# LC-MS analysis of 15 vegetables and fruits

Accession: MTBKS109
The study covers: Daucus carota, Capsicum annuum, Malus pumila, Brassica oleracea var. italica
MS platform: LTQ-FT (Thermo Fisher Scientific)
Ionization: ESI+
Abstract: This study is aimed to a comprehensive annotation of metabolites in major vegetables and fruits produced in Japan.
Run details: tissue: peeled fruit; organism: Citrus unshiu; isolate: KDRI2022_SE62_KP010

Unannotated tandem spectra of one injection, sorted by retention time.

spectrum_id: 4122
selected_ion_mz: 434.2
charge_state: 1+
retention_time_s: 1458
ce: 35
peak_mz: [182.0, 164.9, 135.9, 147.0, 416.2, 302.2, 335.3, 344.3]
RelativeIntensity: [100, 16, 6, 5, 3, 3, 1, 1]

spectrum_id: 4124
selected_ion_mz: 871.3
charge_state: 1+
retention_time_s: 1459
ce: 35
peak_mz: [455.8, 322.6, 740.6, 535.9, 399.8, 568.4, 528.0, 686.4, 567.4, 756.3, 625.5]
RelativeIntensity: [100, 71, 67, 56, 42, 41, 27, 25, 18, 16, 16]

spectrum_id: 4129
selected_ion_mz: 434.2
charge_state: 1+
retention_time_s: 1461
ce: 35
peak_mz: [182.0, 164.9, 136.0, 146.9, 302.3, 183.1, 416.3, 335.1]
RelativeIntensity: [100, 18, 7, 5, 2, 1, 1, 1]

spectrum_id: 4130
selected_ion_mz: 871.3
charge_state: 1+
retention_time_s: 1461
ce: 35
peak_mz: [322.7, 323.8, 397.0, 667.2, 398.1, 685.3, 553.1, 588.9, 606.4, 549.2, 809.1, 264.9, 272.8, 324.9]
RelativeIntensity: [100, 92, 82, 78, 63, 57, 53, 52, 44, 37, 36, 27, 25, 25]

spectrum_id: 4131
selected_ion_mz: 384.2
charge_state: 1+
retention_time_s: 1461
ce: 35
peak_mz: [132.0, 366.3, 375.3, 241.0, 252.8, 152.1, 358.0, 148.0, 365.6, 269.0, 279.1, 121.0, 283.8, 278.2]
RelativeIntensity: [100, 12, 3, 3, 2, 2, 2, 1, 1, 1, 1, 1, 1, 1]

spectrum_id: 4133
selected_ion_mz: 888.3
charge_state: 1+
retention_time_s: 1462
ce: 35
peak_mz: [756.2, 495.8, 803.8, 707.4, 347.2, 700.2, 455.3]
RelativeIntensity: [100, 80, 65, 57, 53, 51, 30]

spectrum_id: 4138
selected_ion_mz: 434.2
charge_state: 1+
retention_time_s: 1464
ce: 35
peak_mz: [182.0, 165.0, 135.9, 147.0, 302.2]
RelativeIntensity: [100, 16, 6, 4, 2]

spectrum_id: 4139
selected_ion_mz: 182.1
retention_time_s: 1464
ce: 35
peak_mz: [164.9, 136.0]
RelativeIntensity: [100, 25]

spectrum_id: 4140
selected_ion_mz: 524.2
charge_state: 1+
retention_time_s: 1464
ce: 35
peak_mz: [182.0, 164.9, 361.5, 344.1]
RelativeIntensity: [100, 14, 2, 2]

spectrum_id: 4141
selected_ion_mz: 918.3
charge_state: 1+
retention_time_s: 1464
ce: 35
peak_mz: [454.8, 322.9, 768.2, 396.9, 419.0, 900.2, 437.0, 550.4, 287.0, 636.0, 360.7, 586.8, 304.8, 264.9]
RelativeIntensity: [100, 88, 72, 43, 32, 23, 20, 18, 15, 15, 15, 15, 14, 14]

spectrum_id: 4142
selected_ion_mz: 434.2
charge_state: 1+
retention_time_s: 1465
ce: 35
peak_mz: [182.0, 183.0, 164.9, 302.2, 166.0, 284.2, 303.1, 417.1, 335.2, 135.9, 344.7, 137.0, 371.3, 146.9]
RelativeIntensity: [100, 86, 27, 19, 13, 12, 11, 10, 9, 9, 7, 6, 6, 5]

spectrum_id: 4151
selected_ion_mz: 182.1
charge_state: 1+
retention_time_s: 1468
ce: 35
peak_mz: [164.9, 135.9]
RelativeIntensity: [100, 23]

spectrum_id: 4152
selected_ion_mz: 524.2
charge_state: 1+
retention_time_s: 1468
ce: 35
peak_mz: [182.0, 165.0, 344.0, 361.8]
RelativeIntensity: [100, 17, 3, 3]

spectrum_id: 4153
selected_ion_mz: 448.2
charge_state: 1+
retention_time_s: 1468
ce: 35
peak_mz: [181.9, 164.9, 136.0, 147.0, 430.2, 389.3, 431.3]
RelativeIntensity: [100, 17, 5, 4, 2, 1, 1]

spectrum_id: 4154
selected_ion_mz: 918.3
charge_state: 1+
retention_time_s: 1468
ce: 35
peak_mz: [322.9, 454.9, 768.2, 586.9, 396.9, 900.2, 454.2, 264.9, 418.4, 786.1, 750.1, 550.8, 586.0, 436.6]
RelativeIntensity: [100, 57, 50, 40, 28, 25, 21, 19, 19, 17, 16, 16, 16, 14]

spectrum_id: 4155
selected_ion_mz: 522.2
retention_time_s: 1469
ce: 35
peak_mz: [182.0, 165.0, 504.3, 505.5, 488.0, 375.3, 253.3, 360.3, 328.3, 408.3, 407.5, 462.2, 486.4, 262.1]
RelativeIntensity: [100, 16, 12, 8, 6, 4, 3, 3, 3, 3, 3, 3, 2, 2]

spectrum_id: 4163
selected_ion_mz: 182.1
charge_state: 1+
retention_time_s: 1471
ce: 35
peak_mz: [164.9, 136.0]
RelativeIntensity: [100, 27]

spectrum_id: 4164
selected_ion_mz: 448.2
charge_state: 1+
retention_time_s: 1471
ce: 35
peak_mz: [182.0, 165.0, 135.9, 147.0]
RelativeIntensity: [100, 13, 5, 4]

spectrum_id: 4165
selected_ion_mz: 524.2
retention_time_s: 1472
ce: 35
peak_mz: [182.0, 165.0, 361.8, 344.2]
RelativeIntensity: [100, 15, 2, 2]

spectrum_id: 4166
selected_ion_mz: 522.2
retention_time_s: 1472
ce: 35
peak_mz: [181.9, 476.2, 165.0, 359.8, 407.4, 485.8, 392.3, 270.6, 506.3, 393.5, 405.0, 356.9, 146.9, 504.3]
RelativeIntensity: [100, 6, 5, 4, 3, 3, 3, 2, 2, 2, 2, 2, 2, 2]

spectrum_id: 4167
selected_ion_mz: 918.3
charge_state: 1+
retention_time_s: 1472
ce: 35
peak_mz: [323.0, 768.3, 454.9, 418.9, 322.4, 397.0, 454.3, 586.8, 436.8, 636.1, 900.2, 550.6, 265.0, 401.0]
RelativeIntensity: [100, 66, 51, 32, 27, 26, 21, 20, 20, 18, 17, 16, 14, 14]

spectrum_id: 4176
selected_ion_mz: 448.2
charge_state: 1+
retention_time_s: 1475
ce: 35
peak_mz: [182.0, 164.9, 135.9, 147.0, 430.2, 389.3]
RelativeIntensity: [100, 16, 5, 4, 1, 1]

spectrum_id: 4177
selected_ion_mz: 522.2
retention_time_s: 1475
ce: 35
peak_mz: [182.1, 165.0, 504.3, 389.3, 430.2, 407.3, 503.2, 372.4, 486.6, 513.9, 348.4, 358.4, 340.1, 402.0]
RelativeIntensity: [100, 16, 12, 5, 5, 4, 3, 3, 3, 3, 2, 2, 2, 2]

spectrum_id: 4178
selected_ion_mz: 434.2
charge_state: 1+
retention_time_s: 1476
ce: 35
peak_mz: [182.0, 183.1, 165.0, 166.0, 417.2, 302.2, 359.9, 371.4, 426.9, 146.9, 148.0, 343.5, 232.0, 136.0]
RelativeIntensity: [100, 88, 18, 18, 11, 10, 9, 8, 6, 6, 5, 5, 5, 5]

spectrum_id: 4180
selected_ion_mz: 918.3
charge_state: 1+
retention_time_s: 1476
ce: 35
peak_mz: [323.0, 454.7, 768.1, 900.1, 418.9, 437.0, 587.0, 265.0, 397.0, 400.9, 533.1, 314.1, 750.2, 343.0]
RelativeIntensity: [100, 77, 55, 23, 23, 21, 20, 16, 10, 10, 10, 9, 9, 8]

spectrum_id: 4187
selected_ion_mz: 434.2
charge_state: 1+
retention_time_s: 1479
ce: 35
peak_mz: [182.0, 183.1, 165.0, 417.3, 360.4, 303.3, 136.0, 166.1, 335.1, 425.6, 397.2, 232.1, 137.0, 341.6]
RelativeIntensity: [100, 84, 22, 20, 10, 7, 7, 7, 6, 6, 4, 4, 4, 4]

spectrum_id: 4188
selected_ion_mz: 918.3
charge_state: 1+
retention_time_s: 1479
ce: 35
peak_mz: [322.9, 454.8, 768.2, 396.8, 418.8, 586.6, 322.3, 551.0, 264.9, 401.0, 900.2, 533.1, 360.8, 454.2]
RelativeIntensity: [100, 47, 44, 25, 23, 15, 15, 14, 13, 12, 12, 11, 10, 10]

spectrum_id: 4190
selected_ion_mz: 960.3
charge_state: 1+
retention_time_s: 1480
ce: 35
peak_mz: [458.8, 364.7, 498.4, 944.4, 325.2, 811.2, 943.5, 496.8, 457.0, 830.3, 296.4, 571.5, 314.2, 365.5]
RelativeIntensity: [100, 67, 56, 46, 39, 31, 30, 28, 22, 19, 17, 17, 17, 15]

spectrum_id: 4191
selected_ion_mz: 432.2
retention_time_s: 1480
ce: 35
peak_mz: [181.9, 164.9, 414.4, 135.9, 146.9, 387.4, 413.4, 295.4, 285.1, 260.3, 415.3, 299.5, 220.3, 372.2]
RelativeIntensity: [100, 16, 12, 5, 4, 2, 2, 2, 2, 2, 2, 2, 1, 1]

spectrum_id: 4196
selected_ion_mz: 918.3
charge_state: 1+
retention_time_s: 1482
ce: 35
peak_mz: [322.8, 454.6, 768.2, 396.8, 418.5, 401.0, 586.7, 900.0, 305.0, 436.8, 343.0, 419.3, 264.9, 636.4]
RelativeIntensity: [100, 81, 44, 40, 27, 22, 19, 15, 14, 14, 14, 13, 12, 12]
